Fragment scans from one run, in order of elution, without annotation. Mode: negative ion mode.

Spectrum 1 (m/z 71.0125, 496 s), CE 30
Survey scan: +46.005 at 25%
71.0125 <999> 67.8778 <36> 60.2962 <31> 58.5286 <33>

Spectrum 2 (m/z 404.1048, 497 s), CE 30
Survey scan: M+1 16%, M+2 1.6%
61.9870 <999>

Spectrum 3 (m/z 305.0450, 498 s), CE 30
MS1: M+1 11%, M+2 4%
305.0453 <531> 287.0339 <93> 271.0574 <192> 259.0394 <179> 253.0467 <999> 227.0669 <64> 225.0515 <569> 209.0567 <197> 196.0246 <57> 191.0466 <54> 183.0768 <84> 181.0611 <104> 179.0455 <32> 178.0138 <48> 177.0334 <33> 165.0662 <272> 160.0065 <416> 155.0816 <141> 152.0343 <63> 143.0452 <52> 140.0706 <63> 139.0499 <36> 137.0711 <55> 127.0503 <48> 125.0344 <113> 124.0395 <51> 112.0755 <44> 112.0391 <40> 108.0448 <54> 100.0028 <49> 99.0550 <43> 98.0239 <34> 97.0395 <49> 96.0443 <51> 74.0234 <132> 58.0285 <38>

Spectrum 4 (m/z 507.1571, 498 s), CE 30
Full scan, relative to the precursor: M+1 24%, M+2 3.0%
165.0396 <999> 129.0183 <36> 75.0075 <125>

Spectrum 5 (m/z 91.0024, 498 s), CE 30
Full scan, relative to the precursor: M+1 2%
86.0001 <880> 71.7168 <909> 64.2837 <911> 58.6380 <999> 55.3435 <891>

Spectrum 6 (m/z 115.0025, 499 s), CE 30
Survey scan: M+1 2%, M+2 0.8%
115.0026 <137> 71.0125 <999>

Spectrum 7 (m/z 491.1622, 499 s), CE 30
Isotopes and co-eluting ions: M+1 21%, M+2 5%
149.0446 <999> 131.0341 <36> 89.0232 <87>

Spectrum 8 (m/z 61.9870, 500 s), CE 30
61.9870 <999>

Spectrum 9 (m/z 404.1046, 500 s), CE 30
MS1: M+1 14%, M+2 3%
61.9870 <999>

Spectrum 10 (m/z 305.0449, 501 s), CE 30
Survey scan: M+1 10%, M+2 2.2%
305.0451 <506> 287.0336 <73> 271.0575 <182> 259.0396 <147> 253.0466 <999> 227.0672 <72> 225.0514 <674> 209.0564 <208> 199.0722 <35> 196.0245 <52> 191.0456 <66> 183.0768 <88> 181.0614 <110> 179.0457 <59> 178.0136 <62> 165.0661 <307> 160.0065 <507> 155.0816 <196> 152.0342 <57> 143.0456 <81> 140.0707 <97> 139.0504 <36> 137.0709 <78> 127.0502 <45> 125.0346 <141> 124.0390 <62> 112.0755 <58> 112.0391 <71> 108.0442 <64> 100.0028 <59> 99.0553 <61> 98.0237 <35> 97.0395 <53> 96.0444 <65> 74.0235 <151> 58.0285 <38>

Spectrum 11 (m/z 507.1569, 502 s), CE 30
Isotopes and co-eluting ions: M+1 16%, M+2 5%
165.0396 <999> 129.0184 <32> 75.0075 <113>

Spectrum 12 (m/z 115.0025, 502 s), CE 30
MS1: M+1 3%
115.0025 <89> 71.0126 <999>

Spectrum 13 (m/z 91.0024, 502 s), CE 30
77.7032 <999> 65.2129 <785>

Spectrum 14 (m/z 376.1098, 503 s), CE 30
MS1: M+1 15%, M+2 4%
61.9870 <999>

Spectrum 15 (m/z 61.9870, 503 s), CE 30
61.9870 <999>

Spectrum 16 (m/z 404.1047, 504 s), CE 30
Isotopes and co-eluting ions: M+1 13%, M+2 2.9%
61.9870 <999>

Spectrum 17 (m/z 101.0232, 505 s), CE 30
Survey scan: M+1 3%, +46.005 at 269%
101.0234 <536> 92.9865 <102> 78.0949 <119> 73.0283 <999> 59.0126 <685>

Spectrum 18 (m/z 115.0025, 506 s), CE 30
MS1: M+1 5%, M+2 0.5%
115.0030 <110> 71.0125 <999>

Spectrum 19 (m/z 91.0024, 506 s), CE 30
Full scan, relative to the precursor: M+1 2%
72.5899 <915> 70.4756 <899> 63.1145 <852> 58.0286 <999>

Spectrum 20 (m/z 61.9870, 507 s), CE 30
61.9870 <999>

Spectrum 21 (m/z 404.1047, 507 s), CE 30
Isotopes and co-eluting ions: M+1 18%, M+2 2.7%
147.0655 <53> 146.0643 <38> 145.0609 <122> 61.9870 <999>

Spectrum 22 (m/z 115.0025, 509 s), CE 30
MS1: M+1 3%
115.0025 <112> 71.0125 <999>

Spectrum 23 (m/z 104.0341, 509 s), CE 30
104.0341 <343> 74.0235 <999> 72.0078 <517>

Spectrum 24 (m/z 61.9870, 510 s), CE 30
61.9870 <999>

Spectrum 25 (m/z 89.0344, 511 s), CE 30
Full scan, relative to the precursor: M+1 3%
89.0344 <236> 72.0078 <999>

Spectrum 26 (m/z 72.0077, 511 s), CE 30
72.0078 <999> 68.3657 <12>

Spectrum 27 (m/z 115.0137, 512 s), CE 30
72.0078 <607> 71.0125 <999>

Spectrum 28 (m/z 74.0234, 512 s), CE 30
74.0235 <999>

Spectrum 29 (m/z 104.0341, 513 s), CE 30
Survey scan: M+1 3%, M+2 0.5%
104.0341 <326> 74.0234 <999> 72.0078 <487>

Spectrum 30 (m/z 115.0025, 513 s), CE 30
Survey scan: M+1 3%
115.0028 <100> 72.0078 <338> 71.0125 <999>

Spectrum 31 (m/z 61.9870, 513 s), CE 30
61.9870 <999>

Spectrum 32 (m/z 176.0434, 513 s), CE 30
133.0451 <353> 132.0404 <187> 116.0175 <74> 115.0137 <52> 104.0341 <31> 90.0378 <749> 90.0315 <244> 89.0344 <999> 73.0112 <89> 72.0078 <147>

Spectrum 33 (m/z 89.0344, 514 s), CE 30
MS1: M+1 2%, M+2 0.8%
89.0344 <194> 72.0078 <999>

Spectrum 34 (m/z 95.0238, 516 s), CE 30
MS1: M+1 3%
95.0238 <999> 90.2416 <211> 59.8412 <185> 52.0179 <423>

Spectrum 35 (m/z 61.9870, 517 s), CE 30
61.9870 <999>

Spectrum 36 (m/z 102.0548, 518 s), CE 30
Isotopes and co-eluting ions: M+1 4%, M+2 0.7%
102.0548 <999> 84.0444 <9> 75.9092 <6>

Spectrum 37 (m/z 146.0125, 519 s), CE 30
128.0342 <494> 102.0549 <999>

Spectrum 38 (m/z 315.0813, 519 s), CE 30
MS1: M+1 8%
315.0812 <70> 168.0269 <300> 146.0448 <999> 128.0342 <140> 102.0548 <98>

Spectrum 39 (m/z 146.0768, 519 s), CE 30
128.0343 <424> 102.0549 <999>

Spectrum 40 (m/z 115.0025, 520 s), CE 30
115.0027 <149> 71.0125 <999>

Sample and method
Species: Arabidopsis thaliana
Acquired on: Thermo Q Exactive HF hybrid Orbitrap
Preparation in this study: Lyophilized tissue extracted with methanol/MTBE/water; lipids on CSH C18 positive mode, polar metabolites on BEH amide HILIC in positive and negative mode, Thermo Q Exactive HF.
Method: HILIC amide, negative mode
Material: plant tissue
Project: Arabidopsis Nit1 knockout metabolomics
Accession: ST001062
